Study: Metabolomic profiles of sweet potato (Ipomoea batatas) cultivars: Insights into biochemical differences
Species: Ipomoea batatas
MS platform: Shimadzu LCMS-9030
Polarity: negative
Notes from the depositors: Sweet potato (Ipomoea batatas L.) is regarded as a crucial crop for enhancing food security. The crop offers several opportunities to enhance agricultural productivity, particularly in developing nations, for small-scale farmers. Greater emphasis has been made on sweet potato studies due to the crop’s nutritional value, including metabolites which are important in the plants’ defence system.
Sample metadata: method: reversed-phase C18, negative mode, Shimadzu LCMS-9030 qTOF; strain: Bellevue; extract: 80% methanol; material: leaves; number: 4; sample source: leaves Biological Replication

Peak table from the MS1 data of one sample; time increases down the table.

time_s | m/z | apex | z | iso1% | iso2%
475 | 445.3628 | 9.1e2 | - | - | -
475 | 449.7400 | 1.5e3 | - | - | -
475 | 449.5438 | 1.3e3 | - | - | -
475 | 449.4886 | 9.5e2 | - | - | -
475 | 445.6099 | 8.7e2 | - | - | -
476 | 448.5907 | 3.0e3 | - | - | -
476 | 448.5133 | 2.8e3 | - | - | -
476 | 449.8309 | 9.6e2 | - | - | -
476 | 422.3826 | 9.4e2 | - | - | -
476 | 421.6712 | 1.1e3 | - | - | -
476 | 449.5665 | 1.4e3 | - | - | -
476 | 450.0355 | 1.3e3 | 3 | 46 | -
476 | 448.4682 | 1.2e3 | - | - | -
476 | 563.1726 | 1.1e3 | - | - | -
476 | 448.8871 | 1.9e3 | 2 | 70 | -
476 | 581.4149 | 1.4e3 | - | - | -
476 | 932.5392 | 9.0e2 | - | - | -
476 | 447.8704 | 3.3e3 | - | - | -
476 | 449.6310 | 1.6e3 | - | - | -
476 | 422.0814 | 1.0e3 | - | - | -
477 | 547.4412 | 1.1e3 | - | - | -
477 | 913.5923 | 1.9e3 | - | - | -
477 | 421.5184 | 1.1e3 | - | - | -
477 | 483.4240 | 1.0e3 | - | - | -
477 | 448.1161 | 3.2e3 | - | - | -
477 | 447.6382 | 2.7e3 | - | - | -
477 | 448.8227 | 2.6e3 | - | - | -
477 | 448.9912 | 1.4e3 | - | - | -
477 | 421.4763 | 1.2e3 | - | - | -
477 | 450.1033 | 1.2e3 | - | - | -
477 | 448.7408 | 3.3e3 | - | - | -
477 | 961.6040 | 2.4e3 | - | - | -
477 | 449.6615 | 1.7e3 | 1 | 39 | -
477 | 581.1928 | 1.5e3 | - | - | -
477 | 421.6643 | 1.3e3 | 3 | 66 | -
477 | 449.8044 | 9.9e2 | - | - | -
478 | 447.1594 | 3.1e3 | - | - | -
478 | 445.3281 | 1.0e3 | - | - | -
478 | 450.0048 | 9.4e2 | - | - | -
478 | 447.9915 | 3.1e3 | - | - | -
478 | 483.3939 | 2.2e3 | - | - | -
478 | 448.4873 | 1.7e3 | - | - | -
478 | 421.8356 | 1.5e3 | - | - | -
478 | 914.5959 | 9.2e2 | - | - | -
478 | 422.1777 | 9.0e2 | 2 | 71 | -
478 | 449.7772 | 1.4e3 | - | - | -
478 | 479.3006 | 3.3e3 | - | - | -
478 | 448.9628 | 1.6e3 | - | - | -
478 | 421.8558 | 1.4e3 | - | - | -
478 | 421.7104 | 1.3e3 | - | - | -
478 | 421.6144 | 1.0e3 | - | - | -
478 | 509.2893 | 1.0e3 | - | - | -
478 | 450.6170 | 9.2e2 | - | - | -
478 | 450.5647 | 9.0e2 | - | - | -
479 | 620.2616 | 1.4e3 | - | - | -
479 | 450.1375 | 1.2e3 | - | - | -
479 | 545.1831 | 3.2e3 | - | - | -
479 | 421.4963 | 1.1e3 | - | - | -
479 | 422.3848 | 8.8e2 | - | - | -
479 | 421.6688 | 2.1e3 | - | - | -
479 | 449.7585 | 1.0e3 | - | - | -
479 | 447.1302 | 1.0e3 | - | - | -
479 | 551.1784 | 9.6e2 | - | - | -
479 | 422.0619 | 8.8e2 | - | - | -
479 | 448.3404 | 2.6e3 | - | - | -
479 | 448.1643 | 2.6e3 | - | - | -
479 | 421.9176 | 1.1e3 | - | - | -
480 | 584.2290 | 1.4e3 | - | - | -
480 | 619.2573 | 3.1e3 | - | - | -
480 | 546.1772 | 2.0e3 | - | - | -
480 | 608.0949 | 1.1e3 | - | - | -
480 | 421.5841 | 1.0e3 | - | - | -
480 | 447.6204 | 3.1e3 | - | - | -
480 | 447.8981 | 2.9e3 | - | - | -
480 | 530.1757 | 2.7e3 | - | - | -
480 | 421.9428 | 1.9e3 | - | - | -
480 | 542.1353 | 1.1e3 | - | - | -
480 | 541.1393 | 1.0e3 | - | - | -
480 | 421.7543 | 2.5e3 | - | - | -
480 | 449.3918 | 1.3e3 | - | - | -
480 | 448.9392 | 1.2e3 | - | - | -
480 | 451.2565 | 1.2e3 | - | - | -
480 | 519.1681 | 1.1e3 | - | - | -
480 | 952.4214 | 9.9e2 | 1 | 48 | -
480 | 421.5581 | 9.6e2 | - | - | -
480 | 978.4362 | 9.4e2 | - | - | -
480 | 548.0991 | 9.0e2 | - | - | -
481 | 445.3299 | 1.6e3 | - | - | -
481 | 421.8749 | 1.4e3 | - | - | -
481 | 450.1966 | 1.0e3 | - | - | -
481 | 483.3777 | 8.9e2 | - | - | -
481 | 448.6912 | 3.1e3 | 3 | 58 | -
481 | 448.7934 | 3.1e3 | - | - | -
481 | 449.0889 | 2.2e3 | - | - | -
481 | 253.2175 | 1.2e3 | - | - | -
481 | 448.1909 | 3.3e3 | - | - | -
481 | 448.6456 | 3.0e3 | - | - | -
481 | 588.1797 | 1.8e3 | 1 | 39 | -
481 | 449.7150 | 1.5e3 | - | - | -
481 | 480.3046 | 1.0e3 | - | - | -
481 | 423.0478 | 9.6e2 | - | - | -
481 | 979.4442 | 8.7e2 | - | - | -
481 | 451.0539 | 8.2e2 | - | - | -
481 | 421.8267 | 2.0e3 | - | - | -
481 | 449.6905 | 2.0e3 | - | - | -
481 | 421.7045 | 1.5e3 | - | - | -
481 | 450.5385 | 1.2e3 | - | - | -
481 | 610.0925 | 1.1e3 | - | - | -
481 | 421.9718 | 1.1e3 | - | - | -
481 | 572.1182 | 1.0e3 | - | - | -
481 | 449.8625 | 9.5e2 | - | - | -
481 | 448.7655 | 3.2e3 | - | - | -
481 | 448.6661 | 2.8e3 | - | - | -
481 | 280.2367 | 2.1e3 | - | - | -
481 | 422.3866 | 1.8e3 | - | - | -
481 | 898.5225 | 1.4e3 | - | - | -
481 | 423.4667 | 8.7e2 | - | - | -
481 | 483.4079 | 8.7e2 | - | - | -
481 | 136.8915 | 8.5e2 | - | - | -
482 | 421.5873 | 1.6e3 | - | - | -
482 | 422.1715 | 1.5e3 | - | - | -
482 | 421.5732 | 2.1e3 | - | - | -
482 | 449.5987 | 1.8e3 | - | - | -
482 | 421.7840 | 1.2e3 | - | - | -
482 | 449.4572 | 9.7e2 | 2 | 61 | -
482 | 421.4741 | 8.6e2 | - | - | -
482 | 421.7276 | 1.5e3 | 3 | 109 | -
482 | 532.2300 | 1.0e3 | - | - | -
483 | 949.5687 | 2.8e3 | 1 | 53 | 54
483 | 447.6208 | 2.6e3 | - | - | -
483 | 421.8527 | 1.5e3 | - | - | -
483 | 422.3297 | 1.2e3 | - | - | -
483 | 422.7068 | 1.1e3 | 2 | 32 | -
483 | 755.4527 | 1.0e3 | - | - | -
483 | 409.3123 | 8.1e2 | - | - | -
483 | 448.0150 | 3.3e3 | - | - | -
483 | 448.8565 | 2.1e3 | - | - | -
483 | 422.1122 | 9.1e2 | - | - | -
483 | 185.0221 | 2.8e3 | - | - | -
483 | 448.4412 | 2.1e3 | - | - | -
483 | 447.1415 | 1.9e3 | - | - | -
483 | 134.8944 | 1.7e3 | - | - | -
483 | 576.1805 | 1.1e3 | - | - | -
483 | 184.9789 | 8.7e2 | - | - | -
484 | 421.4807 | 1.3e3 | - | - | -
484 | 435.2526 | 3.2e3 | 1 | 25 | -
484 | 449.7575 | 1.7e3 | - | - | -
484 | 489.2786 | 1.3e3 | - | - | -
484 | 445.1030 | 9.3e2 | - | - | -
484 | 341.2002 | 2.2e3 | - | - | -
484 | 447.1927 | 3.0e3 | - | - | -
484 | 448.1448 | 2.9e3 | - | - | -
484 | 507.2100 | 8.9e2 | - | - | -
485 | 422.3400 | 1.9e3 | - | - | -
485 | 445.3630 | 1.4e3 | - | - | -
485 | 447.1167 | 1.1e3 | - | - | -
485 | 651.2156 | 1.0e3 | - | - | -
485 | 482.2249 | 9.3e2 | - | - | -
485 | 349.2061 | 9.0e2 | - | - | -
485 | 489.2551 | 2.4e3 | - | - | -
485 | 985.4821 | 8.3e2 | - | - | -
485 | 381.2322 | 1.8e3 | - | - | -
485 | 421.8348 | 1.3e3 | - | - | -
485 | 448.1327 | 1.2e3 | - | - | -
486 | 421.4451 | 1.5e3 | - | - | -
486 | 421.6691 | 1.2e3 | - | - | -
486 | 481.2226 | 2.5e3 | - | - | -
486 | 491.2516 | 8.8e2 | - | - | -
486 | 505.2106 | 2.0e3 | - | - | -
486 | 421.8488 | 1.4e3 | - | - | -
486 | 421.9169 | 1.3e3 | - | - | -
486 | 421.1879 | 1.1e3 | - | - | -
486 | 447.1047 | 1.1e3 | - | - | -
486 | 421.7762 | 1.5e3 | 3 | 40 | -
487 | 422.3570 | 3.0e3 | - | - | -
487 | 490.2567 | 9.9e2 | - | - | -
487 | 447.4967 | 2.3e3 | - | - | -
487 | 447.5654 | 2.1e3 | - | - | -
487 | 449.6596 | 1.5e3 | - | - | -
487 | 449.7474 | 1.2e3 | - | - | -
487 | 421.5033 | 1.0e3 | - | - | -
487 | 447.9413 | 2.9e3 | - | - | -
487 | 422.1778 | 1.0e3 | - | - | -
487 | 144.9231 | 9.0e2 | - | - | -
487 | 839.4894 | 1.3e3 | - | - | -
488 | 447.1378 | 2.0e3 | - | - | -
488 | 422.9245 | 8.1e2 | - | - | -
488 | 447.2083 | 2.4e3 | - | - | -
488 | 447.4660 | 1.3e3 | - | - | -
488 | 540.1370 | 2.4e3 | - | - | -
488 | 421.5474 | 1.8e3 | 3 | 77 | -
488 | 447.4788 | 1.2e3 | - | - | -
488 | 421.7347 | 1.2e3 | - | - | -
488 | 421.5625 | 1.3e3 | - | - | -
488 | 422.3621 | 3.1e3 | - | - | -
488 | 523.1651 | 2.2e3 | - | - | -
488 | 504.1596 | 1.3e3 | - | - | -
489 | 421.7522 | 1.7e3 | - | - | -
489 | 422.4867 | 1.1e3 | - | - | -
489 | 422.0418 | 1.0e3 | - | - | -
489 | 421.6242 | 1.0e3 | - | - | -
489 | 959.4681 | 9.6e2 | - | - | -
489 | 421.8050 | 8.9e2 | 3 | 123 | -
489 | 845.4883 | 8.1e2 | - | - | -
490 | 448.0087 | 1.5e3 | - | - | -
490 | 448.3798 | 1.4e3 | - | - | -
490 | 422.8229 | 8.6e2 | - | - | -
490 | 448.1311 | 8.3e2 | - | - | -
490 | 421.6122 | 1.3e3 | - | - | -
490 | 422.6585 | 1.1e3 | - | - | -
490 | 422.5353 | 1.2e3 | - | - | -
490 | 421.6859 | 1.1e3 | - | - | -
490 | 421.9870 | 9.7e2 | - | - | -
490 | 422.7938 | 1.2e3 | - | - | -
490 | 423.4648 | 1.1e3 | - | - | -
491 | 422.1733 | 1.5e3 | 3 | 67 | -
491 | 422.6085 | 1.3e3 | - | - | -
491 | 613.2449 | 1.3e3 | - | - | -
491 | 447.9787 | 1.1e3 | - | - | -
491 | 422.4105 | 9.3e2 | - | - | -
491 | 422.1371 | 9.2e2 | - | - | -
491 | 546.2332 | 8.6e2 | - | - | -
491 | 447.2033 | 1.1e3 | - | - | -
491 | 421.8161 | 1.8e3 | - | - | -
491 | 447.9845 | 1.4e3 | - | - | -
491 | 447.9569 | 1.4e3 | - | - | -
491 | 421.8719 | 1.1e3 | - | - | -
491 | 421.6991 | 1.0e3 | - | - | -
491 | 421.7897 | 9.3e2 | - | - | -
492 | 422.5883 | 1.5e3 | - | - | -
492 | 447.8371 | 1.5e3 | - | - | -
492 | 421.7452 | 1.0e3 | - | - | -
492 | 423.5982 | 9.2e2 | - | - | -
492 | 833.5211 | 8.8e2 | - | - | -
492 | 562.1636 | 8.2e2 | - | - | -
492 | 691.1882 | 8.2e2 | - | - | -
492 | 422.6327 | 1.2e3 | - | - | -
492 | 449.3681 | 1.1e3 | - | - | -
492 | 422.1795 | 9.6e2 | - | - | -
492 | 404.2893 | 9.4e2 | - | - | -
492 | 844.4848 | 2.6e3 | - | - | -
492 | 422.4604 | 1.5e3 | - | - | -
492 | 421.9933 | 1.3e3 | - | - | -
492 | 422.0133 | 1.1e3 | - | - | -
492 | 421.6684 | 1.6e3 | - | - | -
492 | 422.6813 | 1.5e3 | - | - | -
492 | 421.5371 | 1.3e3 | - | - | -
492 | 421.5048 | 1.0e3 | - | - | -
492 | 403.2860 | 3.3e3 | - | - | -
492 | 448.4064 | 2.3e3 | - | - | -
492 | 866.4673 | 1.8e3 | - | - | -
492 | 421.8055 | 9.1e2 | - | - | -
493 | 519.2141 | 2.2e3 | - | - | -
493 | 422.3624 | 3.4e3 | - | - | -
493 | 653.3030 | 3.3e3 | 1 | 46 | -
493 | 659.2575 | 1.4e3 | - | - | -
493 | 541.1957 | 1.1e3 | - | - | -
493 | 421.7809 | 1.7e3 | - | - | -
493 | 422.1471 | 1.3e3 | - | - | -
494 | 447.7627 | 1.6e3 | - | - | -
494 | 422.5627 | 1.5e3 | - | - | -
494 | 421.9304 | 1.1e3 | - | - | -
494 | 421.1662 | 1.0e3 | - | - | -
494 | 421.8996 | 1.5e3 | - | - | -
494 | 447.8057 | 1.4e3 | - | - | -
494 | 448.0538 | 1.4e3 | - | - | -
494 | 421.5786 | 1.3e3 | - | - | -
494 | 422.7325 | 1.2e3 | - | - | -
494 | 423.0189 | 8.4e2 | - | - | -
494 | 561.1554 | 8.3e2 | - | - | -
494 | 447.9509 | 1.4e3 | - | - | -
494 | 447.7915 | 1.3e3 | - | - | -
494 | 479.3125 | 1.2e3 | - | - | -
494 | 422.0614 | 1.0e3 | - | - | -
495 | 422.3888 | 2.0e3 | - | - | -
495 | 422.3308 | 1.5e3 | - | - | -
495 | 421.7608 | 1.3e3 | - | - | -
495 | 575.1713 | 1.1e3 | - | - | -
495 | 421.9678 | 9.4e2 | - | - | -
495 | 421.8338 | 1.4e3 | - | - | -
495 | 789.5189 | 8.3e2 | - | - | -
495 | 490.2279 | 3.1e3 | - | - | -
495 | 447.4975 | 1.9e3 | - | - | -
495 | 422.7606 | 1.2e3 | - | - | -
495 | 506.2145 | 8.8e2 | - | - | -
495 | 448.3861 | 3.0e3 | - | - | -
495 | 422.9865 | 9.7e2 | - | - | -
496 | 422.3538 | 2.6e3 | - | - | -
496 | 421.1657 | 9.6e2 | - | - | -
496 | 447.6920 | 1.8e3 | - | - | -
496 | 447.5811 | 1.5e3 | 3 | 115 | -
496 | 447.5060 | 1.4e3 | 2 | 48 | -
496 | 448.2238 | 1.3e3 | - | - | -
496 | 422.0397 | 1.1e3 | - | - | -
496 | 422.8961 | 8.8e2 | - | - | -
497 | 421.6166 | 1.7e3 | - | - | -
497 | 447.8670 | 1.7e3 | - | - | -
497 | 447.6492 | 1.0e3 | - | - | -
497 | 448.1022 | 9.4e2 | - | - | -
498 | 447.4800 | 1.5e3 | 1 | 25 | -
498 | 557.2123 | 2.3e3 | - | - | -
498 | 447.8868 | 1.7e3 | - | - | -
498 | 447.6993 | 1.3e3 | - | - | -
498 | 447.9975 | 1.1e3 | - | - | -
498 | 421.8505 | 1.0e3 | - | - | -
498 | 479.1962 | 1.4e3 | - | - | -
498 | 448.1576 | 1.2e3 | - | - | -
498 | 694.4551 | 1.1e3 | - | - | -
498 | 448.7380 | 8.9e2 | - | - | -
499 | 659.4674 | 2.7e3 | - | - | -
499 | 447.3516 | 1.2e3 | - | - | -
499 | 422.3865 | 1.1e3 | - | - | -
499 | 423.3489 | 9.4e2 | - | - | -
499 | 422.3274 | 8.6e2 | - | - | -
499 | 705.4520 | 1.6e3 | - | - | -
499 | 421.5724 | 1.2e3 | - | - | -
499 | 637.2682 | 1.3e3 | - | - | -
499 | 421.7557 | 1.2e3 | - | - | -
499 | 421.4614 | 1.2e3 | - | - | -
499 | 421.8343 | 1.2e3 | - | - | -
500 | 693.4519 | 2.0e3 | - | - | -
500 | 424.0341 | 1.0e3 | - | - | -
500 | 421.8796 | 1.3e3 | - | - | -
500 | 421.6910 | 8.6e2 | - | - | -
500 | 421.3328 | 1.1e3 | - | - | -
500 | 421.7845 | 1.1e3 | - | - | -
500 | 421.4298 | 8.1e2 | - | - | -
501 | 424.3581 | 1.6e3 | - | - | -
501 | 279.1693 | 1.6e3 | - | - | -
501 | 423.4789 | 2.6e3 | - | - | -
501 | 423.5440 | 1.5e3 | - | - | -
501 | 421.4450 | 1.2e3 | - | - | -
501 | 447.7758 | 1.0e3 | - | - | -
501 | 424.3507 | 8.8e2 | - | - | -
501 | 421.5844 | 1.3e3 | - | - | -
501 | 549.1852 | 8.6e2 | - | - | -
501 | 423.6898 | 2.1e3 | - | - | -
502 | 423.3769 | 2.5e3 | - | - | -
502 | 695.4666 | 1.4e3 | - | - | -
502 | 423.5784 | 1.2e3 | - | - | -
502 | 846.5008 | 1.2e3 | - | - | -
502 | 448.3614 | 9.8e2 | - | - | -
502 | 424.6263 | 1.5e3 | - | - | -
502 | 423.8860 | 1.4e3 | - | - | -
502 | 423.7623 | 1.0e3 | - | - | -
502 | 867.4792 | 2.6e3 | 1 | 44 | -
502 | 424.1971 | 1.4e3 | - | - | -
502 | 424.0105 | 1.4e3 | - | - | -
502 | 429.3012 | 1.3e3 | - | - | -
502 | 423.8686 | 1.2e3 | - | - | -
502 | 423.7455 | 1.2e3 | - | - | -
502 | 423.5189 | 9.4e2 | - | - | -
502 | 426.2607 | 2.6e3 | - | - | -
502 | 739.5135 | 1.7e3 | - | - | -
502 | 423.6540 | 1.5e3 | - | - | -
502 | 422.3556 | 1.1e3 | - | - | -
502 | 421.9005 | 1.1e3 | - | - | -
502 | 845.4969 | 2.4e3 | - | - | -
502 | 871.5106 | 2.3e3 | - | - | -
502 | 893.4945 | 1.9e3 | 1 | 52 | -
502 | 256.1790 | 1.1e3 | - | - | -
502 | 279.1636 | 8.1e2 | - | - | -
503 | 421.4208 | 1.1e3 | - | - | -
503 | 424.5813 | 1.3e3 | - | - | -
503 | 424.7521 | 1.3e3 | - | - | -
503 | 424.6076 | 1.2e3 | 3 | 64 | -
503 | 256.2372 | 8.6e2 | - | - | -
503 | 425.1996 | 8.2e2 | - | - | -
503 | 423.6312 | 1.9e3 | - | - | -
503 | 423.5521 | 1.6e3 | - | - | -
503 | 421.3729 | 3.2e3 | - | - | -
503 | 423.8332 | 1.8e3 | 3 | 43 | -
503 | 577.1863 | 1.7e3 | 1 | 36 | -
503 | 424.7242 | 1.3e3 | - | - | -
503 | 504.3106 | 1.1e3 | - | - | -
503 | 425.0918 | 9.2e2 | - | - | -
503 | 422.0350 | 8.8e2 | - | - | -
504 | 421.3590 | 3.2e3 | - | - | -
504 | 423.6430 | 1.0e3 | - | - | -
504 | 424.8424 | 9.2e2 | - | - | -
504 | 424.1919 | 1.5e3 | - | - | -
504 | 424.3790 | 3.2e3 | - | - | -
504 | 483.2092 | 1.0e3 | - | - | -
504 | 848.5161 | 1.7e3 | - | - | -
504 | 543.2114 | 1.7e3 | - | - | -
504 | 525.1796 | 1.7e3 | - | - | -
504 | 424.6516 | 1.3e3 | - | - | -
504 | 563.1708 | 1.2e3 | - | - | -
504 | 482.2153 | 8.1e2 | - | - | -
504 | 423.7151 | 1.3e3 | - | - | -
504 | 424.5300 | 1.1e3 | 3 | 86 | -
505 | 423.5851 | 2.0e3 | 3 | 76 | -
505 | 423.8091 | 1.7e3 | - | - | -
505 | 424.4788 | 1.3e3 | - | - | -
505 | 425.0388 | 1.0e3 | 3 | 78 | -
505 | 423.7620 | 1.5e3 | - | - | -
505 | 423.8250 | 1.3e3 | - | - | -
505 | 424.0301 | 1.2e3 | - | - | -
505 | 424.9185 | 9.4e2 | 2 | 51 | -
505 | 508.2296 | 9.0e2 | - | - | -
